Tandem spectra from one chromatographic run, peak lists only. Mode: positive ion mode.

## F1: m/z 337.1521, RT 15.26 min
320.2253:11 319.2543:100 309.0627:4 305.2991:4 301.3590:9 295.2579:12 293.2745:5 291.1968:6 281.2660:4 279.2694:7 277.0229:13 273.1628:4 259.1318:5 229.0873:4 221.1905:4 209.0213:7 201.0291:3 156.9979:4

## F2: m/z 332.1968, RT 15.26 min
290.2432:100 270.2426:5 248.1971:20 240.2652:34 186.9749:5 168.8142:4 149.1385:5 136.1101:68 119.0839:25 94.9466:4 91.0529:29

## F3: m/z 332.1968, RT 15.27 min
315.2036:45 314.2591:76 300.1305:13 297.2358:56 291.3510:7 290.2063:100 289.1156:8 287.1989:18 271.9857:21 269.1712:9 255.8679:8 252.9953:14 248.0277:6 246.9405:6 240.2693:36 219.1046:28 174.9993:8 136.0613:9

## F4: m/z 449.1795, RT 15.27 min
449.1784:7 417.1530:15 387.1431:5 371.1933:5 361.0913:14 353.1827:7 243.0147:81 215.0799:5 213.0043:17 211.0485:4 197.0544:6 179.0441:14 165.0287:28 159.0183:6 149.0341:14 147.0186:46 117.0085:100 97.0037:8

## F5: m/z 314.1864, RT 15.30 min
298.0405:10 296.2910:9 274.9630:20 258.9938:8 255.8861:42 210.0966:20 208.1140:9 205.0968:13 194.1024:18 193.0979:16 129.0531:14 118.0714:10 117.0680:10 111.0424:10 106.0352:45 105.0320:100 92.0565:11 91.0530:65

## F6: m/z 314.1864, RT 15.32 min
298.0595:7 297.1998:100 296.2171:27 271.9647:2 254.2706:4 239.1176:3 236.1459:3 219.0272:61 212.1323:2 209.0854:2 206.0825:3 205.0565:2 180.9812:2 106.0659:5 105.0929:7

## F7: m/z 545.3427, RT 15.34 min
528.2350:100 527.5876:72 526.9543:53 520.0081:37 517.1906:29 515.3646:24 501.0835:47 499.9009:36 485.0531:36 482.1790:44 474.9925:53 469.5413:23 433.1429:27 423.2474:22 411.2583:42 399.3083:23 321.1565:25 263.1879:23

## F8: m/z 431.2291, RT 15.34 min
413.0720:2 375.1665:14 320.9146:5 319.1046:6 318.9178:3 210.9468:18 208.9500:34 98.9829:100

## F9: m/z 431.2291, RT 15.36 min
413.2917:5 375.2049:100 320.9166:79 318.9309:36 210.9790:3 208.9121:8

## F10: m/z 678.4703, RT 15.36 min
335.2544:4 291.2278:73 273.2168:7 247.2022:53 221.1358:3 209.1141:8 193.1194:4 191.1039:6 184.0711:4 177.1096:23 175.0936:4 165.0887:22 163.1094:4 149.0939:7 147.0784:16 133.0841:100 131.0685:8 121.0631:19

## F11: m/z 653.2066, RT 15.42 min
644.5475:8 636.2814:20 635.2408:49 617.2950:12 608.7478:7 597.3239:100 595.4010:11 593.3615:7 592.4783:10 591.6333:11 547.1022:6 545.3340:5 533.5185:5 531.4280:6 521.1931:6 444.3680:6 369.3355:9 367.2279:9

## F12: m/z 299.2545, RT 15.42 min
282.1401:13 253.1909:15 221.1201:39 220.1168:32 207.1048:54 206.1010:47 205.0977:8 195.1046:30 194.1014:41 193.0984:14 183.1050:16 182.1017:27 168.0862:10 130.0710:14 105.0319:13 93.0596:16 92.0563:92 91.0530:100

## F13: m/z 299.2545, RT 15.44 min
282.2989:8 281.2432:26 263.2236:4 253.2621:7 243.1373:3 240.1581:4 239.1954:5 225.1408:4 221.0497:100 220.1064:79 219.1075:16 207.1458:8 206.1671:7 199.1107:10 194.1653:4 183.2027:6 182.0612:15 181.1345:5

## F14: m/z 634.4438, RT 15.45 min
335.2536:4 291.2276:76 289.2476:3 273.2170:6 247.2021:46 221.1353:3 209.1141:9 193.1194:3 191.1038:4 177.1096:23 175.0933:4 165.0885:25 163.1091:4 149.0939:5 147.0783:13 133.0841:100 131.0683:6 121.0631:19

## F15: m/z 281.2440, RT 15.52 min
263.2426:100 245.2979:49 235.2500:13 225.2649:19 221.0934:11 203.2095:17 193.0321:15 179.1555:31 175.1034:19 161.0840:13 156.1778:12 147.1744:10 143.0578:14 135.1303:26 125.0671:31 123.1426:18 104.9637:11 94.9952:17

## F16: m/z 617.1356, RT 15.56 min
617.1338:100 598.8932:2 561.1524:2 532.2563:14 489.4334:1 437.1983:2 431.8756:1 366.3271:1 297.1681:1 291.2236:2 286.9871:3 284.7832:2 280.0723:1 279.2840:2 202.0737:2 177.1094:4 133.0840:15 129.8330:2

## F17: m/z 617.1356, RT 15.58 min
609.1064:80 600.8771:17 600.1506:32 599.3031:100 594.9031:41 574.4791:19 573.0370:21 561.3268:63 559.2806:22 555.8655:16 532.3766:77 473.4504:22 471.3437:25 442.8208:21 438.4840:16 437.2332:56 410.7957:17 322.6607:29

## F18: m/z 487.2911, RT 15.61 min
431.2281:14 375.1670:100 319.1049:20

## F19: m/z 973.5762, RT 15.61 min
531.2549:2 487.2893:4 431.2282:39 375.1662:100 319.1052:12

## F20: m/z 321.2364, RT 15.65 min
321.2365:100 303.2036:33 285.3354:4 279.2227:10 275.2629:3 265.1027:16 264.0704:5 263.1564:13 261.1972:5 255.1644:5 237.2005:5 217.1213:4 210.9709:8 208.9190:4 193.1801:7 177.1957:3 135.9888:3 123.1218:4

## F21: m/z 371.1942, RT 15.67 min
355.1009:5 353.1794:5 328.9834:7 315.1219:6 271.1686:3 259.1398:15 241.0638:5 215.0492:100 211.0411:6 165.0129:7 158.9794:39 147.1133:3 128.9859:3 101.0419:3 83.1106:3

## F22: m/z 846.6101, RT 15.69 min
829.5416:3 828.4425:4 826.5327:3 802.3524:5 783.4707:4 767.8649:3 764.2426:6 759.5146:13 748.6776:5 679.7679:7 661.7842:100 639.6580:7 605.6707:3 580.3013:3 564.2828:10 562.3312:3 503.1134:3 477.2304:15

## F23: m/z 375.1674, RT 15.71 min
375.1667:57 319.1047:100 263.0431:46

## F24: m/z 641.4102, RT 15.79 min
631.9077:18 624.4771:24 623.4396:64 606.8615:15 585.2023:100 584.1476:27 582.1979:14 567.3970:25 565.3329:18 557.2667:24 556.3891:24 545.3914:25 543.3300:61 511.3832:13 483.1349:12 481.2666:18 435.2668:17 194.8992:29

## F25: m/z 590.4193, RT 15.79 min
567.2191:5 549.2095:11 447.2512:5 335.2524:6 291.2276:77 273.2170:6 247.2020:45 209.1142:15 191.1036:5 177.1094:21 165.0885:33 163.1095:4 149.0939:6 147.0783:12 133.0840:100 131.0684:4 121.0631:26 103.0600:18

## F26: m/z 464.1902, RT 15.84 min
460.1051:19 455.4395:21 454.4701:30 447.1411:33 446.3873:16 433.2199:100 419.2883:14 409.4029:11 408.1231:34 376.0493:14 371.2434:26 359.6789:9 353.0246:15 287.2662:19 257.9659:18 256.9942:6 250.2353:23 246.2676:6

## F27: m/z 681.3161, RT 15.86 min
672.5756:2 664.4852:55 663.5173:69 662.5170:3 639.4288:3 637.4543:2 575.6063:2 354.3199:2 353.3584:2 194.9958:100

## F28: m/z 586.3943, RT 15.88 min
570.2819:3 569.4398:100 568.4317:36 545.2464:12 544.2446:3 530.4956:2 528.3444:4 527.3446:4 526.2769:33 525.2431:18 487.2945:26 431.2497:4

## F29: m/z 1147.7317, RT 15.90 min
1141.1448:8 1103.3983:17 1085.3003:18 1078.7939:5 1074.6979:13 1039.6921:10 1032.6821:7 1030.0815:6 963.9042:5 962.9828:21 941.3215:9 732.7025:10 716.3766:6 639.5159:100 616.2628:12 602.0583:11 489.4117:8 466.4380:5

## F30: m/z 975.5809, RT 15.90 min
433.2343:6 432.2315:12 431.2279:9 377.1727:36 376.1703:100 375.1667:95 321.1106:8 320.1082:28 319.1046:35 264.0465:3 263.0431:8

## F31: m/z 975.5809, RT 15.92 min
489.3071:54 488.3382:100 487.3505:66 433.3241:20 432.2536:51 431.2432:34 377.1675:17 376.1833:53 375.1899:55 320.1287:7 319.1265:12 264.0640:3 263.0355:4

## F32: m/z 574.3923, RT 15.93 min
558.1604:2 557.1573:3 487.2895:11 431.2278:44 375.1665:100 319.1042:6 165.0880:2 133.0842:7

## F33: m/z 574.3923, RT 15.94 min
566.0696:10 565.4575:100 557.1940:12 547.1921:19 539.5435:5 538.4567:11 531.4940:5 529.5338:15 519.0131:4 487.3837:76 476.3704:5 448.3364:19 447.1483:12 445.4057:5 431.3505:16 336.3768:10 309.7621:5 177.1453:5

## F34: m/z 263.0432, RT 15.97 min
246.1783:38 245.1111:100 195.1325:17 193.2285:37 189.1129:64 183.0681:89 179.1055:19 163.1111:22 140.8963:10 133.1153:13 127.1111:18 67.0683:27

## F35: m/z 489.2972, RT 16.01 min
474.2414:2 455.3153:2 433.2333:10 432.2267:4 431.2230:4 377.1724:100 376.1692:72 375.1691:9 373.1358:3 321.1107:18 320.1071:21 319.1092:4 263.0315:3 259.2528:3 210.1846:3 152.9766:3 147.9535:4 108.9301:2

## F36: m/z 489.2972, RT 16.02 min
433.2891:100 432.3001:27 431.3380:2 377.1758:11 376.1870:6

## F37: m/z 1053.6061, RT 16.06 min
1023.5159:37 1016.8037:12 997.4916:100 867.6083:8 775.8611:6 675.7866:27 664.3488:6 585.3271:66 567.4280:42 564.2045:18 552.4672:8 551.3053:20 545.4470:23 526.2123:9 523.4398:5 466.2911:24

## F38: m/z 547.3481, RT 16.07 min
547.3419:70 530.4167:28 529.6556:7 505.1746:2 491.3607:3 488.2675:9 487.3008:100 435.2653:2

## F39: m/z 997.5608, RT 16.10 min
928.8122:2 898.3131:2 511.2776:59 511.0997:21 510.2741:100 509.2713:52 406.2557:2 375.1516:7 319.0921:2 225.9424:2 173.8790:2

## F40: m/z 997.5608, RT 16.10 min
989.4481:3 979.7841:31 970.0552:3 951.9673:6 942.6910:2 941.6254:33 940.7397:20 899.5396:2 838.5598:4 811.3669:3 568.8944:2 565.7395:3 511.3074:96 510.2896:100 509.3331:60

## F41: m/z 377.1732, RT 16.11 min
377.1724:52 375.1499:3 321.1104:100 320.1079:31 319.1025:3 265.0485:48 264.0461:37 263.0426:9

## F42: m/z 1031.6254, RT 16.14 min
976.4264:44 975.4265:100 973.6011:6 920.3610:16 919.3625:24 863.2701:7 833.5705:8 779.5915:7 742.6506:7 696.9014:7 648.1398:7 588.4191:7 584.7127:7 504.3171:10 376.1563:15 360.1323:7 317.7134:7 263.0322:8

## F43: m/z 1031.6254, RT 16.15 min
1017.2266:2 1014.7590:6 1013.7200:3 1012.8275:4 989.7336:2 976.4839:36 975.5728:100 974.5032:66 971.7928:3 920.6222:6 919.4879:9 918.6892:4 544.2811:6 528.1676:3

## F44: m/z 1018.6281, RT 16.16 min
762.9916:3 676.0468:4 671.7272:3 589.1990:4 571.1912:11 551.2352:3 532.2568:91 531.2534:100 452.8290:3 431.2144:4 415.8795:3 375.1524:8 375.0936:3 309.0920:3 263.0344:7 190.7840:3 94.0949:3

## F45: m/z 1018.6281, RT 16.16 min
1004.5093:3 1001.0785:2 999.9226:5 883.8016:3 695.5524:2 571.3358:7 532.9823:2 532.2839:82 531.3436:100

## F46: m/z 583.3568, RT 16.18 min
571.6409:7 543.2460:29 525.2407:28 473.1392:61 415.1867:7 375.1520:7 334.2698:8 305.8260:7 297.1175:8 237.9521:7 195.8624:7 192.1807:7 165.9627:6 155.8555:6 138.0636:8 135.1167:6 124.1172:7 97.0746:100

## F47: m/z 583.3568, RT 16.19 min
565.6218:10 539.3630:3 527.3463:4 525.2903:100 523.2905:4 487.3594:3 486.3363:3 473.2632:42 423.3531:6 411.3333:2 409.3106:5 396.4125:3 365.2180:2 341.2760:5 301.2940:3 254.1950:4 213.0996:2 189.2258:4

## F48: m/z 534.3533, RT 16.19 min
534.3497:9 489.2955:44 488.2904:6 433.2339:100 432.2308:43 431.2325:3 377.1722:93 376.1700:72 375.1675:13 320.1016:2

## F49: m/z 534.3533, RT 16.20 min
489.3468:100 488.3127:16 433.3220:21 432.3351:9

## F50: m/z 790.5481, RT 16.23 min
779.0690:4 773.5372:34 772.0267:2 692.6453:3 606.2913:2 605.5511:100 591.5773:7 561.5518:2

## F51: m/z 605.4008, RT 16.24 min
563.2168:24 549.1658:10 431.2100:11 267.2638:34 265.2489:71 247.2381:27 165.1620:9 151.1463:10 149.1303:28 137.1307:14 135.1151:43 123.1152:36 121.0995:40 118.0844:9 111.1154:31 109.0998:62 97.1000:56 95.0843:100

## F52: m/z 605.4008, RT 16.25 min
588.2999:7 587.3774:8 573.9711:3 570.4668:3 562.2531:10 549.1951:8 548.3798:3 547.3380:100 546.3246:19 545.3401:11 532.2877:5 531.5936:4 509.4191:4 489.2234:3 471.2503:3 321.2782:4 266.1788:3 265.1025:15

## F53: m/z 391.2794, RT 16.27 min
335.0395:32 241.0586:6 193.0983:6 179.0442:34 175.0127:5 167.0313:4 161.0339:100 149.0212:65 147.0186:5

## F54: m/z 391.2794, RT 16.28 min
336.0763:5 335.0192:100 241.0894:4 195.1152:2 160.9871:19

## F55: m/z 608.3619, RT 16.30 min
591.4904:65 590.5559:71 576.3282:42 564.4020:57 552.5061:32 550.3381:47 549.3157:100 548.1797:68 529.3937:67 523.0062:26 521.3911:36 494.3775:35 453.2879:39 448.1787:33 425.1022:26 423.3394:27 350.3336:38 268.2968:29

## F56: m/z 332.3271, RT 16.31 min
332.3264:100 212.2341:32 119.0840:86

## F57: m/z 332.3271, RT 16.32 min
332.3264:100 214.2343:4 212.2077:66 119.0406:34

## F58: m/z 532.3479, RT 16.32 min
488.2935:40 487.2881:3 432.2316:100 431.2283:25 376.1704:93 375.1671:47 339.2843:5 320.1079:4 319.1052:3 195.0000:15

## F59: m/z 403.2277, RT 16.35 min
386.1459:6 385.2436:8 371.0786:3 366.9668:3 361.2964:12 359.1758:3 347.2090:5 346.2458:4 345.2038:9 343.1371:6 338.3519:3 330.8643:8 329.1330:100 327.8690:6 292.2081:3 273.1368:9 237.1292:3 164.9775:3

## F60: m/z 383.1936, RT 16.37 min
383.1962:100 365.2653:10 351.1595:12 347.1332:1 341.2488:1 339.0266:1 337.2485:2 325.1259:4 323.0926:2 295.0690:1 271.0634:2 263.1140:2 254.1126:1 251.0467:1 239.2870:1 185.2142:2 135.1263:1 132.9521:1

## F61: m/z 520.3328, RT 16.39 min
511.8164:8 503.3600:13 502.3574:100 485.2980:5 183.9935:95

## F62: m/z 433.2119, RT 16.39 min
377.0832:3 244.9939:5 212.9429:2 210.9468:18 208.9497:15 193.0981:31 147.1142:2 115.0525:3 105.0321:7 98.9828:100

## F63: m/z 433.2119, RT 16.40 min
415.2051:67 377.1017:28 376.1399:10 337.1083:9 335.1403:5 323.8881:3 322.8837:64 321.9676:6 320.8904:100 318.9029:11 313.0485:4 309.1382:29 278.9855:4 273.2434:5 210.8621:11 208.9163:5 193.1367:4 104.9911:21

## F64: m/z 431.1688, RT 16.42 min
375.1231:100 353.1583:7 335.1536:88 320.8971:13 318.9768:23 279.0202:15 271.1468:29 243.0582:6 241.1158:12 223.0523:3 215.0696:12 159.0702:3

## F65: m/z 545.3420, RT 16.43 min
528.3333:23 527.3630:100 526.4936:46 509.1355:4 502.3979:4 501.2749:4 489.2501:7 486.1319:4 485.2604:37 469.2912:5 463.2503:4 400.3404:4 345.3336:3 255.2872:8 215.1151:6 184.9034:9 184.0847:48 168.0525:5

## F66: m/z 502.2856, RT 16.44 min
485.3289:29 484.3170:13 361.2655:100

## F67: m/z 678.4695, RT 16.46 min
291.2274:61 273.2160:4 247.2019:85 209.1134:6 193.1195:5 191.1030:4 184.0706:10 177.1096:12 165.0885:28 163.1093:11 149.0939:27 147.0783:37 135.0785:17 133.0840:100 131.0684:5 121.0630:48 119.0476:7 93.0688:3

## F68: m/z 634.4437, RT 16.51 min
335.2540:5 291.2276:74 273.2172:7 247.2020:46 221.1353:3 209.1140:9 193.1188:3 191.1040:5 177.1094:23 175.0934:3 165.0885:25 163.1092:4 149.0939:7 147.0783:14 135.0786:3 133.0841:100 131.0685:6 121.0631:21

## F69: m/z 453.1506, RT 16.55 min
444.3672:18 436.4218:15 435.3110:100 422.5098:6 417.3126:10 411.2190:26 407.3568:7 397.0747:18 395.3627:12 394.2103:8 375.2342:10 355.1148:10 312.2652:7 259.0056:7 253.2839:6 240.1406:8 203.2601:8 180.9585:14

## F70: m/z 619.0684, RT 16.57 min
602.3873:4 601.1445:100 574.3184:4 573.3635:13 561.3383:48 560.4105:6 509.1736:7 451.1699:46 291.2776:3 155.0143:9

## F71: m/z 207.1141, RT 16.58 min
207.1138:22 129.0681:47 91.0531:100

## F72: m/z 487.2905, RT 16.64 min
431.2277:15 375.1665:100 319.1045:19

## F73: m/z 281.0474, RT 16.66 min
263.2420:100 262.2821:7 253.2152:6 246.2098:6 245.1988:17 237.1742:4 235.2370:19 222.7831:4 221.1980:5 206.1263:5 199.1790:8 193.1175:7 169.1170:9 165.1991:6 155.1219:5 139.0427:4 133.1607:4 109.0948:4

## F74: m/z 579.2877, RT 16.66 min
523.1526:8 465.1729:100 433.1473:100 415.1354:2 409.1108:19 393.0787:4 387.1872:78 377.0860:18 369.1761:6 359.0742:4 337.0152:3 331.1252:32 117.0083:21 95.0842:2

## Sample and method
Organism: Homo sapiens
Instrument: LTQ Orbitrap Velos
Study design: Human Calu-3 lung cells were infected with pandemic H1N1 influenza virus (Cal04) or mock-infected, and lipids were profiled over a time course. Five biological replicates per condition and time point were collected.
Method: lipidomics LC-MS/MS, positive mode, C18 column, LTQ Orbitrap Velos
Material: cultured lung cells, lipid extract
Extract: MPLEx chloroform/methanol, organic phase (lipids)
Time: 48 h
Strain: Calu-3
Treatment: pandemic H1N1 influenza virus (Cal04)
Dataset: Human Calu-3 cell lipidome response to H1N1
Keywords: omics, lipidomics, H7N9
